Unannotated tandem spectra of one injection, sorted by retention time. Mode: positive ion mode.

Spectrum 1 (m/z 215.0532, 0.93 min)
intense (>50%):
90.8724	131.9046	149.9147
moderate (15-50%):
81.0372	102.9772	113.9376	162.0667	184.0909	212.0894

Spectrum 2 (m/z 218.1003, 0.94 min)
intense (>50%):
162.0706	218.0997
moderate (15-50%):
184.0935	190.0670	212.0898
faint (<15%):
92.8675	172.0918	185.0954	190.0996

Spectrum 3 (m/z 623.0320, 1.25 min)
intense (>50%):
540.0040	623.0314
moderate (15-50%):
393.9637	455.9828	475.9893	477.9853	558.0150
faint (<15%):
269.9236	289.9311	290.9149	331.9437	351.9512	353.9455	373.9554	413.9703	415.9658	457.9792	541.0060

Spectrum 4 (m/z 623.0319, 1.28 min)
intense (>50%):
540.0040	623.0314
moderate (15-50%):
393.9632	455.9828	475.9896	477.9851	558.0151
faint (<15%):
269.9243	289.9304	290.9158	331.9433	351.9508	353.9454	413.9710	415.9658	457.9796	478.9861	541.0063

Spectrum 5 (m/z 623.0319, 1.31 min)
intense (>50%):
540.0039	623.0316
moderate (15-50%):
393.9635	455.9822	475.9895	477.9854	558.0151
faint (<15%):
269.9238	289.9308	331.9437	333.9403	351.9512	395.9605	413.9698	415.9661	457.9790	478.9827	541.0076

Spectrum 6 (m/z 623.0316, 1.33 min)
intense (>50%):
540.0036	623.0316
moderate (15-50%):
393.9633	455.9818	475.9899	477.9854	558.0153
faint (<15%):
289.9315	331.9440	351.9510	353.9474	373.9568	395.9599	413.9710	415.9663	457.9790	478.9851	541.0071

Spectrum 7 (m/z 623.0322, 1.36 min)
intense (>50%):
540.0037	623.0317
moderate (15-50%):
393.9637	455.9834	475.9897	477.9849	558.0147
faint (<15%):
125.9656	289.9311	290.9149	329.9479	331.9434	351.9505	353.9469	413.9703	415.9661	457.9788	541.0060

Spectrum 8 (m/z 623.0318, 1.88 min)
intense (>50%):
540.0042	623.0320
moderate (15-50%):
393.9637	455.9832	475.9894	477.9857	558.0156
faint (<15%):
289.9309	290.9149	331.9436	333.9393	351.9515	353.9452	413.9711	415.9667	457.9785	478.9838	541.0072

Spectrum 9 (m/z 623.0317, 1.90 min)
intense (>50%):
540.0037	623.0320
moderate (15-50%):
393.9633	455.9822	475.9893	477.9856	558.0150
faint (<15%):
269.9235	289.9294	290.9145	331.9438	351.9510	373.9574	395.9591	413.9707	415.9664	457.9777	541.0068

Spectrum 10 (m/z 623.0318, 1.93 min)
intense (>50%):
540.0038	623.0312
moderate (15-50%):
393.9632	455.9825	475.9894	477.9851	558.0154
faint (<15%):
269.9237	289.9309	290.9153	291.9268	331.9434	351.9505	395.9597	413.9702	415.9662	457.9792	541.0074

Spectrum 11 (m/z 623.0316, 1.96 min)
intense (>50%):
540.0037	623.0318
moderate (15-50%):
393.9632	455.9828	475.9905	477.9849	558.0148
faint (<15%):
269.9226	289.9305	331.9440	351.9505	353.9461	373.9569	395.9588	413.9702	415.9662	457.9792	541.0059

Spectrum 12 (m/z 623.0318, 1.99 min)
intense (>50%):
540.0040	623.0314
moderate (15-50%):
393.9636	455.9827	475.9890	477.9854	558.0149
faint (<15%):
269.9234	289.9304	331.9441	333.9395	351.9510	353.9459	395.9588	413.9700	415.9666	457.9781	541.0059

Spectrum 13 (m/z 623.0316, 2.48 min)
intense (>50%):
540.0037	623.0317
moderate (15-50%):
393.9632	455.9826	475.9895	477.9854	558.0152
faint (<15%):
269.9238	287.9360	289.9314	290.9149	331.9437	351.9500	353.9459	413.9702	415.9663	457.9803	541.0063

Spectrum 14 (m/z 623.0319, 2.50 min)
intense (>50%):
540.0038	623.0316
moderate (15-50%):
393.9643	455.9825	475.9899	477.9849	558.0141
faint (<15%):
289.9305	290.9159	331.9439	333.9395	351.9520	353.9473	395.9598	413.9706	415.9659	457.9781	541.0059

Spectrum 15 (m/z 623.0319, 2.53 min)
intense (>50%):
540.0042	623.0318
moderate (15-50%):
393.9626	455.9830	475.9895	477.9847	558.0156
faint (<15%):
269.9240	289.9310	329.9486	331.9440	351.9501	353.9466	373.9562	413.9697	415.9668	457.9804	541.0067

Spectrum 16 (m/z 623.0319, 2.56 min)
intense (>50%):
540.0038	623.0319
moderate (15-50%):
393.9639	455.9828	475.9901	477.9858	558.0153
faint (<15%):
269.9231	289.9304	331.9432	351.9513	353.9477	373.9567	395.9600	413.9708	415.9663	457.9790	541.0063

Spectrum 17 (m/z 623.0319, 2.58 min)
intense (>50%):
540.0041	623.0316
moderate (15-50%):
393.9632	455.9827	475.9894	477.9851	558.0153
faint (<15%):
287.9346	289.9314	290.9143	331.9440	351.9510	353.9473	373.9568	413.9703	415.9661	457.9782	541.0074

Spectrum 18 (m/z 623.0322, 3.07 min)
intense (>50%):
540.0042	623.0319
moderate (15-50%):
393.9635	455.9829	475.9896	477.9854	558.0151
faint (<15%):
289.9312	290.9150	291.9266	331.9434	351.9519	353.9465	395.9599	413.9712	415.9666	457.9780	541.0060

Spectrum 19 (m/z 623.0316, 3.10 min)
intense (>50%):
540.0042	623.0314
moderate (15-50%):
393.9633	455.9825	475.9897	477.9854	558.0153
faint (<15%):
269.9238	289.9311	331.9439	351.9512	353.9455	373.9558	395.9594	413.9705	415.9658	457.9787	541.0073

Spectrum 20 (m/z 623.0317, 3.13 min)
intense (>50%):
540.0037	623.0317
moderate (15-50%):
393.9635	455.9835	475.9897	477.9853	558.0149
faint (<15%):
269.9234	289.9314	290.9148	331.9441	351.9516	353.9474	413.9707	415.9658	457.9775	478.9813	541.0065

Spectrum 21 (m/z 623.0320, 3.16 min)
intense (>50%):
540.0040	623.0318
moderate (15-50%):
393.9632	455.9828	475.9888	477.9858	558.0159
faint (<15%):
287.9342	289.9315	331.9444	333.9407	351.9512	353.9463	373.9561	413.9702	415.9662	457.9792	541.0054

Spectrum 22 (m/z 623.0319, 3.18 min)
intense (>50%):
540.0040	623.0315
moderate (15-50%):
393.9639	455.9828	475.9889	477.9849	558.0146
faint (<15%):
269.9239	289.9309	290.9151	291.9258	331.9445	351.9513	353.9473	413.9712	415.9665	457.9777	541.0063

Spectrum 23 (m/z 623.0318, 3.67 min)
intense (>50%):
540.0040	623.0316
moderate (15-50%):
393.9634	455.9836	475.9901	477.9856	558.0148
faint (<15%):
269.9235	289.9310	291.9272	329.9491	331.9442	351.9507	353.9470	413.9704	415.9660	457.9787	541.0060

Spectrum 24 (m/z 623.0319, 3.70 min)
intense (>50%):
540.0038	623.0320
moderate (15-50%):
393.9636	455.9826	475.9900	477.9854	558.0150
faint (<15%):
269.9234	289.9305	290.9153	331.9438	351.9504	353.9473	395.9591	413.9710	415.9658	457.9793	541.0063

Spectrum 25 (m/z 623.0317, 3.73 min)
intense (>50%):
540.0042	623.0317
moderate (15-50%):
393.9636	455.9825	475.9901	477.9855	558.0153
faint (<15%):
289.9310	290.9148	329.9482	331.9441	351.9513	353.9467	395.9600	413.9708	415.9661	457.9791	541.0070

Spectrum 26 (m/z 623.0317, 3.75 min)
intense (>50%):
540.0040	623.0312
moderate (15-50%):
393.9637	455.9828	475.9888	477.9855	558.0150
faint (<15%):
289.9312	331.9434	351.9514	353.9461	373.9554	395.9601	413.9707	415.9662	457.9778	478.9842	541.0064

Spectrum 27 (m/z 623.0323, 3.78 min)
intense (>50%):
540.0038	623.0320
moderate (15-50%):
393.9634	455.9832	475.9901	477.9851	558.0154
faint (<15%):
289.9304	290.9166	291.9266	331.9449	333.9389	351.9518	353.9459	413.9710	415.9661	457.9796	541.0070

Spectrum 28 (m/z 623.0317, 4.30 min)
intense (>50%):
540.0042	623.0316
moderate (15-50%):
393.9636	455.9814	475.9904	477.9852	558.0157
faint (<15%):
289.9308	290.9134	291.9268	311.9371	331.9442	351.9511	353.9464	413.9704	415.9668	457.9791	541.0063

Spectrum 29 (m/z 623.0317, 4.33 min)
intense (>50%):
540.0043	623.0320
moderate (15-50%):
393.9640	455.9822	475.9898	477.9850	558.0152
faint (<15%):
269.9234	289.9306	331.9445	351.9514	353.9466	373.9565	413.9713	415.9657	457.9799	478.9828	541.0076

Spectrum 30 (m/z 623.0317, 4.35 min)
intense (>50%):
540.0046	623.0317
moderate (15-50%):
393.9639	455.9834	475.9903	477.9859	558.0153
faint (<15%):
269.9235	289.9307	290.9153	331.9442	351.9509	373.9558	413.9709	415.9667	457.9776	478.9840	541.0054

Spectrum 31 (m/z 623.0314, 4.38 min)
intense (>50%):
540.0031	623.0312
moderate (15-50%):
393.9636	455.9836	475.9895	477.9848	558.0148
faint (<15%):
289.9302	290.9152	329.9476	331.9438	351.9498	353.9476	413.9698	415.9664	457.9784	478.9828	541.0071

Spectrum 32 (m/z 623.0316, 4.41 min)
intense (>50%):
540.0040	623.0313
moderate (15-50%):
393.9637	413.9708	455.9831	475.9898	477.9855	558.0142
faint (<15%):
125.9659	289.9313	291.9268	331.9435	351.9518	353.9463	415.9660	457.9790	478.9838	541.0062

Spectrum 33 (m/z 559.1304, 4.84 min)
intense (>50%):
559.1301
faint (<15%):
223.0478

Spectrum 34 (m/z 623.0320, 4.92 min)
intense (>50%):
540.0038	623.0316
moderate (15-50%):
393.9633	455.9823	475.9901	477.9853	558.0151
faint (<15%):
269.9233	289.9310	290.9137	331.9432	351.9522	353.9473	395.9601	413.9706	415.9660	457.9789	541.0061

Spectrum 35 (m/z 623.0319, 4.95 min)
intense (>50%):
540.0039	623.0313
moderate (15-50%):
393.9631	455.9828	475.9890	477.9852	558.0148
faint (<15%):
269.9218	289.9309	291.9270	331.9436	351.9511	353.9470	373.9559	413.9701	415.9662	457.9792	541.0071

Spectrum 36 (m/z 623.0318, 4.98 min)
intense (>50%):
540.0038	623.0317
moderate (15-50%):
393.9630	455.9823	475.9895	477.9854	558.0152
faint (<15%):
269.9236	289.9319	329.9471	331.9441	351.9510	373.9572	413.9712	415.9661	457.9790	478.9849	541.0071

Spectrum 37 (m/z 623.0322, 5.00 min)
intense (>50%):
540.0037	623.0319
moderate (15-50%):
393.9636	455.9836	475.9903	477.9853	558.0152
faint (<15%):
125.9654	269.9239	289.9315	291.9254	331.9436	351.9517	353.9468	413.9705	415.9659	457.9784	541.0070

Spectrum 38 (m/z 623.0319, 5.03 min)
intense (>50%):
540.0040	623.0322
moderate (15-50%):
393.9633	455.9823	475.9893	477.9856	558.0154
faint (<15%):
269.9237	287.9354	289.9309	290.9147	331.9435	351.9508	353.9474	413.9709	415.9663	457.9771	541.0068

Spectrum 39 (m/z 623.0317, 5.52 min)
intense (>50%):
540.0035	623.0312
moderate (15-50%):
393.9639	455.9826	475.9892	477.9857	558.0142
faint (<15%):
125.9651	269.9222	289.9308	331.9436	333.9420	351.9508	353.9462	413.9702	415.9663	457.9786	541.0071

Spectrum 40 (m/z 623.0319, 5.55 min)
intense (>50%):
540.0045	623.0316
moderate (15-50%):
393.9639	413.9705	455.9837	475.9898	477.9856	558.0152
faint (<15%):
287.9349	289.9314	291.9267	331.9435	351.9509	353.9472	395.9590	415.9665	457.9796	541.0061

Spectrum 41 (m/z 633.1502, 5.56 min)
intense (>50%):
633.1500
faint (<15%):
223.0477	224.0498	225.0260	299.0518	355.0639	356.0631	357.0604	559.2667

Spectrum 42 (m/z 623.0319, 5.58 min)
intense (>50%):
540.0040	623.0321
moderate (15-50%):
393.9633	455.9831	475.9897	477.9859	558.0153
faint (<15%):
269.9230	287.9352	289.9312	331.9439	351.9508	353.9463	395.9585	413.9706	415.9671	457.9782	541.0067

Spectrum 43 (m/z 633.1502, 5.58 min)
intense (>50%):
633.1498
faint (<15%):
223.0448	225.0436	284.9961	286.9958	299.0483	300.0478	301.0460	355.0656	356.0635	357.0598	358.0598	360.0223	361.0197	431.0839	432.0780	559.2597

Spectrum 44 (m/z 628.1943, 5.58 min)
intense (>50%):
355.0599
moderate (15-50%):
223.0478	284.9973	299.0510	356.0625	357.0605	359.0233	371.0932	625.0405
faint (<15%):
167.0353	224.0469	225.0279	281.0379	285.9994	300.0485	341.0068	360.0194	626.0365

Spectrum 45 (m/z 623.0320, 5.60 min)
intense (>50%):
540.0037	623.0317
moderate (15-50%):
393.9632	455.9822	475.9889	477.9861	558.0156
faint (<15%):
125.9654	269.9240	289.9324	290.9158	331.9443	351.9513	353.9483	413.9706	415.9654	457.9797	541.0066

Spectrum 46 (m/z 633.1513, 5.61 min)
intense (>50%):
633.1497
faint (<15%):
223.0465	225.0463	226.0304	227.0278	268.9805	283.0377	284.9994	286.9944	299.0473	300.0464	301.0513	355.0612	356.0644	357.0573	358.0624	359.0158	361.0186

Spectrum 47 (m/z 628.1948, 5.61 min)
intense (>50%):
223.0465	299.0489	355.0613
moderate (15-50%):
225.0280	281.0367	284.9976	356.0637	357.0617	359.0199	371.0911	625.0350
faint (<15%):
167.0349	224.0472	266.9827	300.0523	301.0486	341.0125	372.0923

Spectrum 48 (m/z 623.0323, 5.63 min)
intense (>50%):
540.0042	623.0320
moderate (15-50%):
393.9633	455.9823	475.9898	477.9856	558.0151
faint (<15%):
269.9237	289.9316	331.9434	351.9508	353.9477	373.9558	413.9716	415.9662	457.9785	541.0053	559.0173

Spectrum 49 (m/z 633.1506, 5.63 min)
intense (>50%):
633.1501
faint (<15%):
73.0123	223.0463	224.0455	225.0309	227.0228	268.9793	283.0382	284.9938	285.9979	299.0497	301.0427	355.0606	356.0622	357.0577	358.0614	360.0191	373.0896

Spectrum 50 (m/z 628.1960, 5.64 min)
intense (>50%):
299.0492	355.0610
moderate (15-50%):
223.0457	225.0257	266.9852	284.9969	356.0617	357.0583	359.0196	371.0935	625.0388
faint (<15%):
224.0482	281.0373	285.9985	297.0706	300.0515	301.0464	429.0949

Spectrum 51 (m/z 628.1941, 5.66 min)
intense (>50%):
355.0593
moderate (15-50%):
223.0472	225.0255	284.9963	299.0508	300.0522	356.0624	357.0607	359.0223	371.0917	625.0383
faint (<15%):
73.0134	149.0212	167.0346	224.0471	266.9880	281.0403	285.9960

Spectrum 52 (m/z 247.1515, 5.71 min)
intense (>50%):
124.0610
moderate (15-50%):
148.0626
faint (<15%):
65.9998	83.0275	107.0323	149.0663	165.0941

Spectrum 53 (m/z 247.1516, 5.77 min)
intense (>50%):
124.0602
moderate (15-50%):
148.0631
faint (<15%):
83.0277	107.0314	125.0631	165.0930	189.0951

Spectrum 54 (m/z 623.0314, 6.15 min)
intense (>50%):
540.0035	623.0316
moderate (15-50%):
393.9635	455.9825	475.9901	477.9856	558.0154
faint (<15%):
289.9312	291.9270	331.9440	351.9508	353.9474	395.9606	413.9699	415.9659	457.9783	478.9815	541.0063

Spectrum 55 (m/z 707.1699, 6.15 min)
intense (>50%):
707.1718
faint (<15%):
224.0447	285.9912	299.0500	300.0532	301.0511	343.0063	355.0604	357.0576	358.0603	359.0547	361.0212	374.0910	432.0798

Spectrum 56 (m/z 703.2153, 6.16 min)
intense (>50%):
223.0490	299.0485	355.0598
moderate (15-50%):
225.0262	284.9973	285.9966	341.0067	356.0628	357.0583	359.0195	360.0253	371.0910	429.0844
faint (<15%):
149.0215	300.0553	361.0138	373.0800	430.0794

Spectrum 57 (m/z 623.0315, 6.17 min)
intense (>50%):
540.0037	623.0317
moderate (15-50%):
393.9635	413.9699	455.9821	475.9891	477.9857	558.0150
faint (<15%):
269.9232	289.9298	331.9438	351.9510	353.9458	395.9583	415.9658	457.9783	478.9827	541.0068

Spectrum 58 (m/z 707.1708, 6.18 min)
intense (>50%):
707.1702
faint (<15%):
223.0463	225.0433	286.9977	299.0508	300.0526	343.0151	355.0639	356.0613	357.0604	358.0596	359.0202	359.0567	360.0217	361.0153	372.0941	430.0923	431.0846

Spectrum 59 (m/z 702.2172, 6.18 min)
intense (>50%):
355.0602
moderate (15-50%):
223.0465	284.9972	299.0496	356.0621	357.0556	359.0190	371.0922
faint (<15%):
149.0221	167.0319	281.0377	301.0469	341.0120	360.0193	361.0201	372.0948	429.0800	430.0852

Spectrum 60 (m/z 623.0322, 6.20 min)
intense (>50%):
540.0041	623.0318
moderate (15-50%):
393.9639	455.9832	475.9902	477.9856	558.0149
faint (<15%):
125.9659	269.9243	287.9359	289.9311	331.9444	351.9512	395.9593	413.9701	415.9666	457.9779	541.0078

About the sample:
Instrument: impact HD
Run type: pooled QC
Dataset: Moorena bouillonii extracts
